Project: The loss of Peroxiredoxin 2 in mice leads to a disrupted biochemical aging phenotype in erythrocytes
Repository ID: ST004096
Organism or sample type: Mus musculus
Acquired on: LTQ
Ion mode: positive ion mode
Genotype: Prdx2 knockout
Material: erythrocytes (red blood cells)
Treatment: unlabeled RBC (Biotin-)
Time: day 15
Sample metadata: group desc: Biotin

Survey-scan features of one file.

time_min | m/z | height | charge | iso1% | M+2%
5.47 | 540.0 | 3.0e4 | - | - | -
5.47 | 390.2 | 3.0e4 | - | - | -
5.47 | 760.6 | 2.4e4 | - | - | -
5.47 | 788.9 | 2.4e4 | - | - | -
5.47 | 235.2 | 2.1e4 | - | - | -
5.47 | 868.7 | 1.9e4 | - | - | -
5.48 | 629.4 | 7.5e4 | - | - | -
5.48 | 630.5 | 6.5e4 | - | - | -
5.48 | 512.3 | 5.8e4 | - | - | -
5.48 | 326.2 | 5.3e4 | - | - | -
5.48 | 717.3 | 5.2e4 | - | - | -
5.48 | 408.3 | 4.8e4 | - | - | -
5.48 | 650.3 | 4.8e4 | - | - | -
5.48 | 364.1 | 4.7e4 | - | - | -
5.48 | 368.1 | 4.1e4 | - | - | -
5.48 | 726.4 | 3.8e4 | - | - | -
5.48 | 838.4 | 3.2e4 | - | - | -
5.48 | 725.1 | 3.1e4 | - | - | -
5.48 | 762.5 | 3.1e4 | - | - | -
5.48 | 448.2 | 2.9e4 | - | - | -
5.48 | 579.5 | 2.8e4 | - | - | -
5.48 | 670.9 | 2.8e4 | - | - | -
5.48 | 716.3 | 2.7e4 | - | - | -
5.48 | 733.5 | 2.7e4 | - | - | -
5.48 | 535.3 | 2.3e4 | - | - | -
5.48 | 584.3 | 1.9e4 | - | - | -
5.48 | 193.1 | 1.7e4 | - | - | -
5.48 | 910.5 | 1.4e4 | - | - | -
5.48 | 666.2 | 1.3e4 | - | - | -
5.48 | 850.6 | 7.2e4 | 1 | 77 | -
5.48 | 483.4 | 5.9e4 | - | - | -
5.48 | 321.3 | 5.1e4 | - | - | -
5.48 | 747.7 | 4.1e4 | - | - | -
5.48 | 513.3 | 4.0e4 | - | - | -
5.48 | 719.3 | 3.3e4 | - | - | -
5.48 | 797.1 | 2.8e4 | - | - | -
5.48 | 650.6 | 2.6e4 | - | - | -
5.49 | 840.0 | 7.7e4 | - | - | -
5.49 | 800.6 | 5.3e4 | - | - | -
5.49 | 818.7 | 5.1e4 | - | - | -
5.49 | 808.2 | 5.0e4 | - | - | -
5.49 | 822.4 | 5.0e4 | - | - | -
5.49 | 799.4 | 4.6e4 | - | - | -
5.49 | 809.9 | 4.5e4 | - | - | -
5.49 | 718.3 | 4.5e4 | - | - | -
5.49 | 724.2 | 4.1e4 | - | - | -
5.49 | 848.5 | 2.9e4 | - | - | -
5.49 | 798.5 | 2.6e4 | - | - | -
5.49 | 606.6 | 2.2e4 | - | - | -
5.49 | 436.7 | 2.1e4 | - | - | -
5.49 | 505.3 | 8.2e4 | - | - | -
5.49 | 393.2 | 5.2e4 | - | - | -
5.49 | 801.6 | 5.0e4 | - | - | -
5.49 | 776.6 | 4.3e4 | - | - | -
5.49 | 864.5 | 3.4e4 | - | - | -
5.49 | 742.4 | 3.4e4 | - | - | -
5.49 | 773.6 | 3.3e4 | 1 | 76 | -
5.49 | 474.7 | 3.0e4 | - | - | -
5.49 | 261.3 | 2.0e4 | - | - | -
5.49 | 598.2 | 1.9e4 | - | - | -
5.49 | 350.1 | 1.7e4 | - | - | -
5.50 | 638.4 | 6.1e4 | - | - | -
5.50 | 648.3 | 5.6e4 | - | - | -
5.50 | 736.4 | 5.2e4 | 1 | 43 | -
5.50 | 390.4 | 4.0e4 | - | - | -
5.50 | 491.5 | 3.0e4 | - | - | -
5.50 | 706.2 | 2.0e4 | - | - | -
5.50 | 277.1 | 1.5e4 | - | - | -
5.51 | 320.2 | 8.1e4 | - | - | -
5.51 | 303.2 | 7.2e4 | - | - | -
5.51 | 516.3 | 6.7e4 | - | - | -
5.51 | 560.3 | 5.2e4 | - | - | -
5.51 | 623.3 | 5.2e4 | - | - | -
5.51 | 843.8 | 4.9e4 | 1 | 65 | -
5.51 | 744.5 | 4.7e4 | - | - | -
5.51 | 604.5 | 4.1e4 | - | - | -
5.51 | 514.2 | 3.5e4 | - | - | -
5.51 | 304.3 | 3.5e4 | - | - | -
5.51 | 692.7 | 3.2e4 | - | - | -
5.51 | 565.5 | 2.8e4 | - | - | -
5.51 | 605.6 | 2.7e4 | - | - | -
5.51 | 708.2 | 2.6e4 | - | - | -
5.51 | 536.0 | 2.5e4 | - | - | -
5.51 | 877.5 | 2.3e4 | - | - | -
5.51 | 689.6 | 2.2e4 | - | - | -
5.51 | 254.1 | 1.8e4 | - | - | -
5.51 | 190.1 | 1.8e4 | - | - | -
5.51 | 404.2 | 7.0e4 | - | - | -
5.51 | 752.3 | 6.3e4 | - | - | -
5.51 | 842.6 | 5.2e4 | - | - | -
5.51 | 578.5 | 4.9e4 | - | - | -
5.51 | 344.3 | 4.4e4 | - | - | -
5.51 | 760.1 | 3.9e4 | - | - | -
5.51 | 775.9 | 3.6e4 | - | - | -
5.51 | 712.6 | 2.1e4 | - | - | -
5.51 | 566.2 | 2.0e4 | - | - | -
5.51 | 267.3 | 1.9e4 | - | - | -
5.51 | 540.4 | 1.6e4 | - | - | -
5.52 | 743.7 | 3.3e4 | - | - | -
5.52 | 794.3 | 3.1e4 | - | - | -
5.52 | 652.4 | 2.6e4 | - | - | -
5.52 | 899.5 | 1.9e4 | - | - | -
5.53 | 754.5 | 4.2e4 | - | - | -
5.53 | 643.6 | 3.8e4 | - | - | -
5.53 | 751.5 | 3.7e4 | - | - | -
5.53 | 174.2 | 3.4e4 | - | - | -
5.53 | 858.8 | 3.3e4 | 1 | 63 | -
5.53 | 688.5 | 3.2e4 | - | - | -
5.53 | 693.5 | 2.6e4 | - | - | -
5.53 | 232.1 | 2.3e4 | - | - | -
5.53 | 176.1 | 2.2e4 | - | - | -
5.53 | 216.1 | 2.0e4 | - | - | -
5.53 | 622.3 | 6.9e4 | - | - | -
5.53 | 856.8 | 6.1e4 | - | - | -
5.53 | 785.9 | 4.3e4 | - | - | -
5.53 | 635.5 | 3.5e4 | - | - | -
5.53 | 697.5 | 3.5e4 | - | - | -
5.53 | 802.9 | 2.9e4 | - | - | -
5.53 | 644.7 | 2.9e4 | - | - | -
5.53 | 862.3 | 2.5e4 | - | - | -
5.53 | 572.3 | 2.3e4 | - | - | -
5.53 | 759.4 | 2.3e4 | - | - | -
5.53 | 886.0 | 2.2e4 | - | - | -
5.53 | 711.8 | 1.9e4 | - | - | -
5.54 | 636.4 | 5.4e4 | - | - | -
5.54 | 331.3 | 5.4e4 | - | - | -
5.54 | 820.8 | 5.4e4 | 1 | 39 | -
5.54 | 334.4 | 5.3e4 | - | - | -
5.54 | 746.4 | 4.1e4 | - | - | -
5.54 | 753.0 | 3.2e4 | - | - | -
5.54 | 159.2 | 2.8e4 | - | - | -
5.54 | 349.3 | 2.8e4 | - | - | -
5.55 | 378.4 | 8.3e4 | - | - | -
5.55 | 854.5 | 8.3e4 | 1 | 44 | -
5.55 | 856.4 | 7.1e4 | - | - | -
5.55 | 556.3 | 6.8e4 | - | - | -
5.55 | 333.3 | 6.8e4 | - | - | -
5.55 | 337.2 | 6.5e4 | - | - | -
5.55 | 832.5 | 5.9e4 | - | - | -
5.55 | 878.4 | 5.9e4 | 1 | 65 | -
5.55 | 826.1 | 4.5e4 | - | - | -
5.55 | 820.5 | 4.5e4 | 1 | 46 | -
5.55 | 846.6 | 4.5e4 | 1 | 58 | -
5.55 | 795.7 | 4.3e4 | - | - | -
5.55 | 617.6 | 4.2e4 | 1 | 59 | -
5.55 | 794.6 | 4.2e4 | - | - | -
5.55 | 745.5 | 4.2e4 | - | - | -
5.55 | 561.4 | 3.8e4 | - | - | -
5.55 | 467.3 | 3.7e4 | - | - | -
5.55 | 649.5 | 3.5e4 | - | - | -
5.55 | 373.2 | 3.5e4 | - | - | -
5.55 | 822.9 | 3.5e4 | - | - | -
5.55 | 905.2 | 3.3e4 | - | - | -
5.55 | 738.2 | 3.3e4 | - | - | -
5.55 | 488.2 | 3.3e4 | - | - | -
5.55 | 616.5 | 3.2e4 | - | - | -
5.55 | 574.4 | 2.9e4 | - | - | -
5.55 | 211.1 | 2.6e4 | - | - | -
5.55 | 242.4 | 2.4e4 | - | - | -
5.55 | 788.5 | 2.3e4 | - | - | -
5.55 | 865.5 | 2.3e4 | - | - | -
5.55 | 575.5 | 2.1e4 | - | - | -
5.55 | 632.1 | 1.8e4 | - | - | -
5.55 | 374.2 | 1.8e4 | - | - | -
5.55 | 148.2 | 1.7e4 | - | - | -
5.55 | 720.5 | 1.5e4 | - | - | -
5.55 | 468.2 | 7.0e4 | - | - | -
5.55 | 429.4 | 6.9e4 | - | - | -
5.55 | 529.6 | 6.7e4 | - | - | -
5.55 | 424.3 | 6.3e4 | - | - | -
5.55 | 335.3 | 5.8e4 | - | - | -
5.55 | 903.6 | 4.1e4 | 1 | 62 | -
5.55 | 244.3 | 4.0e4 | - | - | -
5.55 | 628.5 | 3.9e4 | - | - | -
5.55 | 796.5 | 3.5e4 | - | - | -
5.55 | 446.3 | 3.4e4 | - | - | -
5.55 | 423.3 | 3.0e4 | - | - | -
5.55 | 527.6 | 2.9e4 | - | - | -
5.55 | 874.5 | 2.6e4 | - | - | -
5.55 | 508.9 | 2.5e4 | - | - | -
5.55 | 800.0 | 2.5e4 | - | - | -
5.55 | 798.5 | 2.3e4 | - | - | -
5.55 | 658.5 | 2.1e4 | - | - | -
5.55 | 645.7 | 2.1e4 | - | - | -
5.55 | 264.2 | 1.4e4 | - | - | -
5.55 | 134.2 | 1.4e4 | - | - | -
5.56 | 341.3 | 7.2e4 | - | - | -
5.56 | 339.3 | 4.1e4 | - | - | -
5.56 | 668.1 | 3.6e4 | 1 | 55 | -
5.56 | 293.2 | 3.5e4 | - | - | -
5.56 | 342.3 | 3.4e4 | - | - | -
5.56 | 800.9 | 2.5e4 | - | - | -
5.56 | 310.2 | 2.5e4 | - | - | -
5.56 | 661.8 | 2.5e4 | - | - | -
5.56 | 624.2 | 2.4e4 | - | - | -
5.56 | 673.2 | 2.2e4 | - | - | -
5.56 | 221.2 | 1.8e4 | - | - | -
5.56 | 225.2 | 1.7e4 | - | - | -
5.56 | 494.4 | 1.7e4 | - | - | -
5.56 | 162.1 | 1.7e4 | - | - | -
5.56 | 956.1 | 1.1e4 | - | - | -
5.57 | 336.4 | 7.8e4 | - | - | -
5.57 | 292.2 | 7.7e4 | - | - | -
5.57 | 486.2 | 6.9e4 | 1 | 29 | -
5.57 | 840.7 | 6.0e4 | - | - | -
5.57 | 578.3 | 5.5e4 | - | - | -
5.57 | 478.2 | 4.8e4 | - | - | -
5.57 | 804.0 | 4.6e4 | - | - | -
5.57 | 839.6 | 4.1e4 | - | - | -
5.57 | 809.0 | 4.0e4 | - | - | -
5.57 | 476.3 | 2.9e4 | - | - | -
5.57 | 133.1 | 2.8e4 | - | - | -
5.57 | 819.6 | 2.7e4 | - | - | -
5.57 | 895.5 | 2.6e4 | - | - | -
5.57 | 886.5 | 2.2e4 | - | - | -
5.57 | 328.1 | 8.8e4 | - | - | -
5.57 | 870.5 | 5.8e4 | - | - | -
5.57 | 863.6 | 4.7e4 | - | - | -
5.57 | 869.9 | 4.7e4 | - | - | -
5.57 | 495.7 | 4.6e4 | - | - | -
5.57 | 508.3 | 3.3e4 | - | - | -
5.57 | 876.6 | 3.0e4 | - | - | -
5.57 | 779.0 | 2.9e4 | - | - | -
5.57 | 249.3 | 2.2e4 | - | - | -
5.57 | 235.2 | 2.0e4 | - | - | -
5.57 | 312.6 | 1.6e4 | - | - | -
5.57 | 625.7 | 1.6e4 | - | - | -
5.57 | 777.7 | 1.4e4 | - | - | -
5.58 | 506.2 | 7.1e4 | - | - | -
5.58 | 351.3 | 4.1e4 | - | - | -
5.58 | 460.5 | 2.2e4 | - | - | -
5.58 | 548.4 | 2.1e4 | - | - | -
5.58 | 241.1 | 2.0e4 | - | - | -
5.58 | 281.3 | 1.8e4 | - | - | -
5.58 | 158.2 | 1.7e4 | - | - | -
5.58 | 191.1 | 1.7e4 | - | - | -
5.58 | 226.2 | 1.4e4 | - | - | -
5.58 | 875.6 | 1.4e4 | - | - | -
5.59 | 160.3 | 3.1e4 | - | - | -
5.59 | 100.2 | 2.2e4 | - | - | -
5.59 | 131.2 | 1.5e4 | - | - | -
5.59 | 590.0 | 1.4e4 | - | - | -
5.59 | 528.3 | 2.8e4 | - | - | -
5.59 | 170.1 | 1.8e4 | - | - | -
5.59 | 127.2 | 1.7e4 | - | - | -
5.59 | 248.2 | 1.6e4 | - | - | -
5.59 | 700.6 | 1.6e4 | - | - | -
5.59 | 845.6 | 1.4e4 | - | - | -
5.59 | 153.2 | 1.3e4 | - | - | -
5.59 | 422.2 | 1.3e4 | - | - | -
5.59 | 228.1 | 1.2e4 | - | - | -
5.60 | 650.4 | 4.3e4 | 1 | 53 | -
5.60 | 729.9 | 2.0e4 | - | - | -
5.60 | 795.5 | 1.8e4 | - | - | -
5.60 | 629.7 | 1.7e4 | - | - | -
5.60 | 193.1 | 1.7e4 | - | - | -
5.60 | 857.6 | 1.6e4 | - | - | -
5.60 | 809.8 | 3.3e4 | - | - | -
5.60 | 797.6 | 2.7e4 | - | - | -
5.60 | 781.8 | 2.4e4 | - | - | -
5.60 | 432.3 | 2.0e4 | - | - | -
5.60 | 262.1 | 1.5e4 | - | - | -
5.60 | 904.0 | 1.1e4 | - | - | -
5.61 | 706.5 | 6.2e4 | 1 | 34 | -
5.61 | 730.6 | 2.4e4 | - | - | -
5.61 | 759.5 | 1.5e4 | - | - | -
5.61 | 882.8 | 1.1e4 | - | - | -
5.62 | 826.3 | 8.7e4 | 1 | 40 | -
5.62 | 804.5 | 4.0e4 | - | - | -
5.62 | 416.8 | 3.8e4 | - | - | -
5.62 | 841.9 | 3.2e4 | - | - | -
5.62 | 820.5 | 2.0e4 | - | - | -
5.62 | 405.2 | 1.8e4 | - | - | -
5.62 | 843.6 | 1.5e4 | - | - | -
5.63 | 840.0 | 5.0e4 | - | - | -
5.63 | 853.4 | 3.8e4 | - | - | -
5.63 | 477.4 | 3.6e4 | - | - | -
5.63 | 497.3 | 2.8e4 | - | - | -
5.63 | 870.0 | 2.7e4 | - | - | -
5.63 | 798.0 | 2.1e4 | - | - | -
5.63 | 844.4 | 2.0e4 | - | - | -
5.63 | 914.5 | 1.7e4 | - | - | -
5.63 | 803.6 | 1.5e4 | - | - | -
5.63 | 541.5 | 1.4e4 | - | - | -
5.64 | 893.9 | 6.8e4 | - | - | -
5.64 | 895.4 | 5.0e4 | - | - | -
5.64 | 526.3 | 4.7e4 | - | - | -
5.64 | 908.6 | 1.6e4 | - | - | -
5.64 | 605.6 | 1.5e4 | - | - | -
5.64 | 615.1 | 1.3e4 | - | - | -
5.64 | 787.9 | 1.3e4 | - | - | -
5.64 | 731.5 | 5.9e4 | - | - | -
5.64 | 438.4 | 5.1e4 | - | - | -
5.64 | 708.5 | 2.6e4 | - | - | -
5.64 | 570.5 | 1.8e4 | - | - | -
5.64 | 540.6 | 1.5e4 | - | - | -
5.64 | 237.2 | 1.2e4 | - | - | -
5.65 | 256.3 | 2.9e4 | - | - | -
5.65 | 714.7 | 1.9e4 | - | - | -
5.65 | 569.4 | 1.7e4 | - | - | -
5.65 | 465.6 | 1.6e4 | - | - | -
5.65 | 240.2 | 1.6e4 | - | - | -
5.65 | 549.4 | 1.5e4 | - | - | -
5.65 | 842.8 | 1.3e4 | - | - | -
5.66 | 783.4 | 2.4e4 | - | - | -
5.66 | 190.2 | 2.3e4 | - | - | -
5.66 | 716.0 | 1.8e4 | - | - | -
5.66 | 743.9 | 4.4e4 | - | - | -
5.66 | 793.8 | 1.8e4 | - | - | -
5.67 | 205.1 | 6.1e4 | - | - | -
5.67 | 313.1 | 5.5e4 | - | - | -
5.67 | 737.6 | 5.2e4 | 1 | 31 | -
5.67 | 279.1 | 4.8e4 | - | - | -
5.67 | 524.3 | 3.1e4 | - | - | -
5.67 | 382.3 | 2.8e4 | - | - | -
5.67 | 218.1 | 2.7e4 | - | - | -
5.67 | 278.3 | 2.5e4 | - | - | -
5.67 | 239.2 | 2.2e4 | - | - | -
5.67 | 286.3 | 2.2e4 | - | - | -
5.67 | 350.2 | 2.0e4 | - | - | -
5.67 | 123.1 | 1.9e4 | - | - | -
5.67 | 284.3 | 1.9e4 | - | - | -
5.67 | 162.1 | 1.8e4 | - | - | -
5.67 | 510.3 | 1.7e4 | - | - | -
5.67 | 344.2 | 1.5e4 | - | - | -
5.67 | 258.2 | 1.5e4 | - | - | -
5.67 | 262.2 | 1.5e4 | - | - | -
5.67 | 235.1 | 1.5e4 | - | - | -
5.67 | 194.3 | 1.4e4 | - | - | -
5.68 | 329.3 | 8.2e4 | - | - | -
5.68 | 454.1 | 7.7e4 | - | - | -
5.68 | 298.3 | 4.2e4 | - | - | -
5.68 | 492.0 | 4.2e4 | - | - | -
5.68 | 335.3 | 3.2e4 | - | - | -
5.68 | 373.3 | 3.2e4 | - | - | -
5.68 | 390.5 | 2.9e4 | - | - | -
5.68 | 246.1 | 2.9e4 | - | - | -
5.68 | 338.2 | 2.8e4 | - | - | -
5.68 | 227.2 | 2.8e4 | - | - | -
5.68 | 376.3 | 2.7e4 | - | - | -
5.68 | 485.3 | 2.7e4 | - | - | -
5.68 | 268.2 | 2.5e4 | - | - | -
5.68 | 318.1 | 2.5e4 | - | - | -
5.68 | 314.2 | 2.3e4 | - | - | -
5.68 | 558.4 | 2.2e4 | - | - | -
5.68 | 639.2 | 2.1e4 | 1 | 52 | -
5.68 | 341.4 | 2.1e4 | - | - | -
5.68 | 270.3 | 2.1e4 | - | - | -
5.68 | 220.1 | 2.0e4 | - | - | -
5.68 | 306.3 | 1.9e4 | - | - | -
5.68 | 678.3 | 1.8e4 | - | - | -
5.68 | 365.4 | 1.8e4 | - | - | -
5.68 | 386.3 | 1.8e4 | - | - | -
5.68 | 745.5 | 1.7e4 | - | - | -
5.68 | 481.2 | 1.7e4 | - | - | -
5.68 | 340.3 | 1.7e4 | - | - | -
5.68 | 388.3 | 1.6e4 | - | - | -
5.68 | 317.3 | 1.6e4 | - | - | -
5.68 | 310.3 | 1.5e4 | - | - | -
5.68 | 260.1 | 1.5e4 | - | - | -
5.68 | 294.2 | 1.4e4 | - | - | -
5.68 | 688.1 | 1.4e4 | - | - | -
5.68 | 689.3 | 1.2e4 | - | - | -
5.68 | 290.3 | 1.2e4 | - | - | -
5.68 | 316.1 | 3.9e4 | - | - | -
5.68 | 210.1 | 3.8e4 | - | - | -
5.68 | 282.2 | 3.6e4 | - | - | -
5.68 | 362.2 | 3.4e4 | - | - | -
5.68 | 372.3 | 3.4e4 | - | - | -
5.68 | 323.4 | 3.3e4 | - | - | -
5.68 | 378.4 | 3.3e4 | - | - | -
5.68 | 327.4 | 3.0e4 | - | - | -
5.68 | 377.4 | 2.4e4 | - | - | -
5.68 | 478.8 | 2.4e4 | - | - | -
5.68 | 347.3 | 2.3e4 | - | - | -
5.68 | 612.2 | 2.3e4 | 1 | 55 | -
5.68 | 467.4 | 2.2e4 | - | - | -
5.68 | 542.3 | 2.1e4 | - | - | -
5.68 | 283.2 | 2.1e4 | - | - | -
5.68 | 507.5 | 2.0e4 | - | - | -
5.68 | 281.2 | 2.0e4 | - | - | -
5.68 | 312.2 | 1.8e4 | - | - | -
5.68 | 380.4 | 1.8e4 | - | - | -
5.68 | 374.3 | 1.7e4 | - | - | -
5.68 | 321.3 | 1.7e4 | - | - | -
5.68 | 686.8 | 1.7e4 | - | - | -
5.68 | 216.1 | 1.6e4 | - | - | -
5.68 | 437.0 | 1.6e4 | - | - | -
5.68 | 163.1 | 1.5e4 | - | - | -
5.68 | 464.4 | 1.4e4 | - | - | -
5.68 | 288.2 | 1.3e4 | - | - | -
5.68 | 153.1 | 1.3e4 | - | - | -
5.68 | 523.2 | 1.2e4 | - | - | -
5.68 | 248.2 | 1.2e4 | - | - | -
5.69 | 418.4 | 7.3e4 | - | - | -
5.69 | 413.2 | 6.9e4 | - | - | -
5.69 | 721.9 | 6.3e4 | 1 | 63 | -
5.69 | 435.1 | 5.2e4 | - | - | -
5.69 | 449.9 | 4.2e4 | - | - | -
5.69 | 436.0 | 3.2e4 | - | - | -
